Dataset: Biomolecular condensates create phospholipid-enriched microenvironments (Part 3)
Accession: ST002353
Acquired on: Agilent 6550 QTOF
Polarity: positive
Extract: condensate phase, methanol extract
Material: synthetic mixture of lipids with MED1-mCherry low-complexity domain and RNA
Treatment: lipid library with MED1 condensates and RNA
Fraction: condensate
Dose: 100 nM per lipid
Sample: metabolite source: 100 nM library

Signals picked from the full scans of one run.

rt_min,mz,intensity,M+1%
26.00,261.159,8.9e3,-
26.00,115.083,8.7e3,-
26.00,395.254,7.6e3,-
26.00,314.230,7.2e3,-
26.00,60.078,6.5e3,-
26.00,324.129,5.6e3,-
26.00,246.173,5.2e3,-
26.00,290.194,4.6e3,-
26.00,139.088,4.1e3,-
26.01,358.255,1.3e4,-
26.01,661.100,1.2e4,-
26.01,354.228,1.2e4,-
26.01,158.171,1.1e4,-
26.01,675.115,9.8e3,-
26.01,121.050,9.7e3,-
26.01,341.240,5.3e3,-
26.01,300.217,5.1e3,-
26.03,645.125,1.7e4,-
26.03,659.140,1.1e4,-
26.03,292.274,7.4e3,-
26.03,355.223,6.1e3,-
26.03,923.013,5.1e3,-
26.05,138.091,2.7e4,-
26.05,281.248,1.1e4,-
26.05,101.059,6.6e3,-
26.06,296.219,3.4e4,-
26.06,141.091,3.2e4,-
26.06,163.039,3.1e4,-
26.06,328.212,2.7e4,-
26.06,285.171,2.7e4,-
26.06,323.185,2.1e4,-
26.06,214.090,1.7e4,-
26.06,175.111,1.6e4,-
26.06,127.076,1.6e4,-
26.06,279.268,1.4e4,-
26.06,281.175,1.3e4,-
26.06,253.216,1.2e4,-
26.06,227.129,1.2e4,-
26.06,177.129,1.1e4,-
26.06,279.230,1.1e4,-
26.06,211.170,1.0e4,-
26.06,253.246,9.9e3,-
26.06,211.205,9.4e3,-
26.06,281.210,9.3e3,-
26.06,121.063,8.4e3,-
26.06,190.107,8.1e3,-
26.06,317.057,6.8e3,-
26.06,153.128,6.3e3,-
26.08,331.094,3.0e4,-
26.08,213.179,2.1e4,-
26.08,268.223,1.2e4,-
26.08,255.188,9.2e3,-
26.08,280.190,9.0e3,-
26.08,99.076,7.6e3,-
26.08,322.289,7.3e3,-
26.10,215.123,3.7e4,-
26.10,127.070,1.7e4,-
26.10,358.218,1.5e4,-
26.10,223.117,1.4e4,-
26.10,279.224,1.1e4,-
26.10,119.082,8.1e3,-
26.10,139.105,7.8e3,-
26.10,267.261,7.3e3,-
26.10,250.218,6.8e3,-
26.13,195.096,3.3e4,-
26.13,316.078,2.9e4,-
26.13,342.221,2.6e4,-
26.13,214.085,1.7e4,-
26.13,199.164,1.7e4,-
26.13,239.193,1.5e4,-
26.13,247.220,1.4e4,-
26.13,217.116,1.3e4,-
26.13,245.183,1.2e4,-
26.13,249.141,1.2e4,-
26.13,197.112,9.1e3,-
26.13,250.182,8.8e3,-
26.13,241.173,8.5e3,-
26.13,305.261,8.3e3,-
26.13,143.074,8.0e3,-
26.13,280.254,7.9e3,-
26.15,155.065,3.2e4,-
26.15,299.157,3.0e4,-
26.15,138.086,2.5e4,-
26.15,344.110,2.3e4,-
26.15,187.091,2.1e4,-
26.15,259.197,1.7e4,-
26.15,289.243,1.6e4,-
26.15,123.075,1.2e4,-
26.15,211.164,1.1e4,-
26.15,313.140,1.0e4,-
26.15,261.179,1.0e4,-
26.15,137.091,9.6e3,-
26.15,167.065,8.8e3,-
26.15,205.114,8.6e3,-
26.15,97.060,8.5e3,-
26.15,231.168,8.3e3,-
26.15,150.022,8.2e3,-
26.15,191.137,7.9e3,-
26.15,167.137,7.4e3,-
26.16,347.176,2.9e4,-
26.16,183.096,2.2e4,-
26.16,219.097,1.7e4,-
26.16,273.214,1.6e4,-
26.16,314.091,1.6e4,-
26.16,283.261,1.4e4,-
26.16,181.153,1.2e4,-
26.16,239.227,8.9e3,-
26.16,270.138,8.7e3,-
26.16,183.132,8.4e3,-
26.16,105.028,8.2e3,-
26.18,285.165,2.8e4,-
26.18,220.136,2.7e4,-
26.18,333.161,2.6e4,-
26.18,247.125,2.6e4,-
26.18,291.260,2.4e4,-
26.18,282.274,2.4e4,-
26.18,163.070,2.4e4,-
26.18,255.227,2.1e4,-
26.18,267.189,2.0e4,-
26.18,123.039,1.9e4,-
26.18,95.081,1.8e4,-
26.18,287.231,1.5e4,-
26.18,181.117,1.5e4,-
26.18,254.141,1.3e4,-
26.18,195.169,1.3e4,-
26.18,177.122,1.2e4,-
26.18,211.199,1.0e4,-
26.18,247.163,9.4e3,-
26.18,303.263,9.3e3,-
26.18,233.110,9.2e3,-
26.18,449.287,8.7e3,-
26.18,297.219,8.6e3,-
26.18,273.178,7.8e3,-
26.18,297.273,7.5e3,-
26.20,323.128,3.3e4,-
26.20,203.135,2.4e4,-
26.20,241.211,2.3e4,-
26.20,269.242,2.1e4,-
26.20,171.096,1.8e4,-
26.20,207.169,1.7e4,-
26.20,187.066,1.6e4,-
26.20,193.117,1.5e4,-
26.20,229.083,1.2e4,-
26.20,163.106,1.2e4,-
26.20,179.137,1.1e4,-
26.20,331.182,1.0e4,-
26.20,143.101,9.3e3,-
26.20,268.156,9.1e3,-
26.20,278.255,8.7e3,-
26.20,166.088,8.4e3,-
26.20,123.112,6.7e3,-
26.21,177.083,3.6e4,-
26.21,295.099,3.6e4,-
26.21,204.108,3.4e4,-
26.21,265.247,3.4e4,-
26.21,227.195,2.6e4,-
26.21,205.153,2.3e4,-
26.21,175.106,1.6e4,-
26.21,261.216,1.4e4,-
26.21,340.209,1.3e4,-
26.21,275.160,1.2e4,-
26.21,121.045,1.2e4,-
26.21,121.058,1.1e4,-
26.21,232.149,1.1e4,-
26.21,102.086,1.0e4,-
26.21,170.084,9.4e3,-
26.21,169.116,8.1e3,-
26.21,157.081,7.0e3,-
26.25,322.239,4.2e4,-
26.25,365.168,4.2e4,-
26.25,315.140,3.8e4,-
26.25,352.233,3.7e4,-
26.25,349.142,3.2e4,-
26.25,331.130,2.9e4,-
26.25,138.092,2.6e4,-
26.25,163.076,2.2e4,-
26.25,341.198,2.1e4,-
26.25,267.195,1.9e4,-
26.25,195.139,1.8e4,-
26.25,207.175,1.8e4,-
26.25,193.123,1.7e4,-
26.25,213.113,1.6e4,-
26.25,273.221,1.5e4,-
26.25,236.098,1.5e4,-
26.25,239.199,1.5e4,-
26.25,185.154,1.3e4,-
26.25,282.246,1.3e4,-
26.25,340.215,1.3e4,-
26.25,265.215,1.2e4,-
26.25,270.176,1.2e4,-
26.25,339.230,1.1e4,-
26.25,211.170,1.1e4,-
26.25,279.230,1.1e4,-
26.25,211.133,1.0e4,-
26.25,191.144,9.9e3,-
26.25,331.188,9.0e3,-
26.25,232.156,9.0e3,-
26.25,170.129,8.7e3,-
26.25,102.092,8.1e3,-
26.26,249.179,3.7e4,-
26.26,224.123,3.3e4,-
26.26,327.202,3.2e4,-
26.26,219.168,3.1e4,-
26.26,181.044,2.3e4,-
26.26,259.193,1.7e4,-
26.26,233.185,1.5e4,-
26.26,179.101,1.3e4,-
26.26,267.225,1.2e4,-
26.26,167.101,1.2e4,-
26.26,211.127,1.2e4,-
26.26,386.250,1.1e4,-
26.26,281.205,1.1e4,-
26.26,241.140,9.3e3,-
26.28,356.244,3.9e4,29
26.28,249.186,3.7e4,-
26.28,160.061,3.6e4,-
26.28,296.218,3.6e4,-
26.28,177.089,3.4e4,-
26.28,265.254,3.3e4,-
26.28,344.116,2.3e4,-
26.28,205.087,2.2e4,-
26.28,205.160,2.1e4,-
26.28,187.072,1.8e4,-
26.28,261.242,1.6e4,-
26.28,287.237,1.5e4,-
26.28,240.168,1.4e4,-
26.28,261.222,1.3e4,-
26.28,253.178,1.3e4,-
26.28,247.206,1.3e4,-
26.28,281.175,1.2e4,-
26.28,217.122,1.2e4,-
26.28,249.147,1.1e4,-
26.28,275.257,1.1e4,-
26.28,281.211,1.0e4,-
26.28,270.144,9.9e3,-
26.28,241.146,9.7e3,-
26.28,211.205,9.2e3,-
26.28,133.051,8.7e3,-
26.28,327.080,8.5e3,-
26.28,278.264,8.1e3,-
26.30,153.085,1.8e4,-
26.30,215.157,9.6e3,-
26.30,327.073,9.0e3,-
26.30,207.133,8.9e3,-
26.30,344.209,8.7e3,-
26.31,267.124,4.2e4,-
26.31,267.160,4.2e4,-
26.31,215.129,3.8e4,-
26.31,295.105,3.5e4,-
26.31,323.135,3.2e4,-
26.31,46.065,3.1e4,-
26.31,107.050,3.1e4,-
26.31,155.071,3.1e4,-
26.31,219.174,3.1e4,-
26.31,174.077,3.0e4,-
26.31,342.227,2.5e4,-
26.31,313.195,2.5e4,-
26.31,213.149,2.3e4,-
26.31,183.102,2.2e4,-
26.31,213.186,2.0e4,-
26.31,179.071,1.7e4,-
26.31,153.091,1.7e4,-
26.31,289.249,1.6e4,-
26.31,310.125,1.6e4,-
26.31,280.164,1.4e4,-
26.31,201.089,1.4e4,-
26.31,227.129,1.3e4,-
26.31,233.191,1.3e4,-
26.31,179.107,1.2e4,-
26.31,173.089,1.2e4,-
26.31,275.237,1.1e4,-
26.31,228.233,1.0e4,-
26.31,179.144,1.0e4,-
26.31,243.168,9.6e3,-
26.31,215.164,9.2e3,-
26.31,97.066,8.0e3,-
26.34,249.216,3.8e4,-
26.34,313.188,2.6e4,-
26.34,191.100,2.1e4,-
26.34,195.132,1.7e4,-
26.34,179.065,1.7e4,-
26.34,279.263,1.6e4,-
26.34,236.091,1.6e4,-
26.34,310.120,1.5e4,-
26.34,258.171,1.4e4,-
26.34,275.231,1.3e4,-
26.34,256.185,1.3e4,-
26.34,233.149,1.0e4,-
26.34,177.050,9.6e3,-
26.34,133.045,9.0e3,-
26.36,296.212,3.6e4,-
26.36,141.086,3.4e4,-
26.36,163.034,3.4e4,-
26.36,137.054,2.9e4,-
26.36,323.180,2.4e4,-
26.36,303.195,2.1e4,-
26.36,219.098,1.8e4,-
26.36,261.236,1.6e4,-
26.36,201.082,1.5e4,-
26.36,227.123,1.5e4,-
26.36,281.169,1.3e4,-
26.36,201.107,1.2e4,-
26.36,247.088,1.1e4,-
26.36,199.091,9.6e3,-
26.36,274.197,9.3e3,-
26.36,217.153,8.7e3,-
26.38,229.173,9.6e3,-
26.41,363.158,2.4e4,-
26.41,371.260,1.7e4,-
26.41,122.097,9.4e3,-
26.43,46.065,2.7e4,-
26.43,323.186,2.5e4,-
26.43,210.194,2.3e4,-
26.43,344.116,2.3e4,-
26.43,284.207,1.6e4,-
26.43,270.144,1.1e4,-
26.43,181.087,9.0e3,-
26.44,267.160,4.1e4,-
26.44,322.239,3.5e4,27
26.44,265.254,3.4e4,-
26.44,269.248,1.9e4,-
26.44,193.123,1.6e4,-
26.44,314.097,1.4e4,-
26.44,195.175,1.4e4,-
26.44,275.238,1.2e4,-
26.44,339.227,1.2e4,-
26.44,223.098,9.3e3,-
26.44,331.188,8.5e3,-
26.44,231.174,7.7e3,-
26.46,249.186,4.1e4,-
26.46,227.201,2.6e4,-
26.46,197.082,2.1e4,-
26.46,201.088,1.5e4,-
26.46,229.088,1.3e4,-
26.46,109.065,1.2e4,-
26.46,353.236,1.2e4,-
26.46,228.233,1.2e4,-
26.46,343.226,1.1e4,-
26.46,275.257,1.0e4,-
26.46,278.263,9.1e3,-
26.48,299.163,2.7e4,-
26.48,213.149,2.5e4,-
26.48,291.267,2.4e4,-
26.48,255.159,2.4e4,-
26.48,341.198,2.2e4,-
26.48,283.267,1.3e4,-
26.48,169.123,9.3e3,-
26.48,217.159,9.1e3,-
26.48,324.217,9.1e3,-
26.51,296.211,3.5e4,-
26.51,224.123,3.3e4,-
26.51,141.086,3.2e4,-
26.51,46.060,2.6e4,-
26.51,384.254,2.2e4,-
26.51,187.091,2.1e4,-
26.51,197.076,2.1e4,-
26.51,270.201,1.9e4,-
26.51,171.096,1.8e4,-
26.51,280.158,1.6e4,-
26.51,279.263,1.6e4,-
26.51,346.068,1.6e4,-
26.51,314.091,1.5e4,-
26.51,336.233,1.4e4,-
26.51,247.200,1.3e4,-
26.51,198.152,1.3e4,-
26.51,256.185,1.3e4,-
26.51,284.202,1.2e4,-
26.51,339.221,1.1e4,-
26.51,211.199,1.0e4,-
26.51,241.145,9.4e3,-
26.51,215.158,9.2e3,-
26.53,204.115,3.6e4,-
26.53,338.234,3.5e4,-
26.53,138.092,2.7e4,-
26.53,205.087,2.5e4,-
26.53,270.176,1.2e4,-
26.53,99.045,1.1e4,-
26.53,243.172,1.0e4,-
26.53,303.269,9.0e3,-
26.53,183.139,9.0e3,-
26.54,313.194,2.8e4,-
26.54,347.184,2.6e4,-
26.54,342.228,2.6e4,-
26.54,241.217,2.4e4,-
26.54,127.076,1.8e4,-
26.54,279.270,1.6e4,-
26.54,273.221,1.6e4,-
26.54,211.206,1.0e4,-
26.54,268.163,8.9e3,-
26.56,327.202,3.2e4,-
26.56,338.228,3.2e4,-
26.56,219.168,3.0e4,-
26.56,299.157,2.5e4,-
26.56,282.274,2.4e4,-
26.56,213.180,2.0e4,-
26.56,236.092,1.7e4,-
26.56,266.178,1.2e4,-
26.56,122.091,1.1e4,-
26.56,281.244,9.9e3,-
26.56,253.240,9.6e3,-
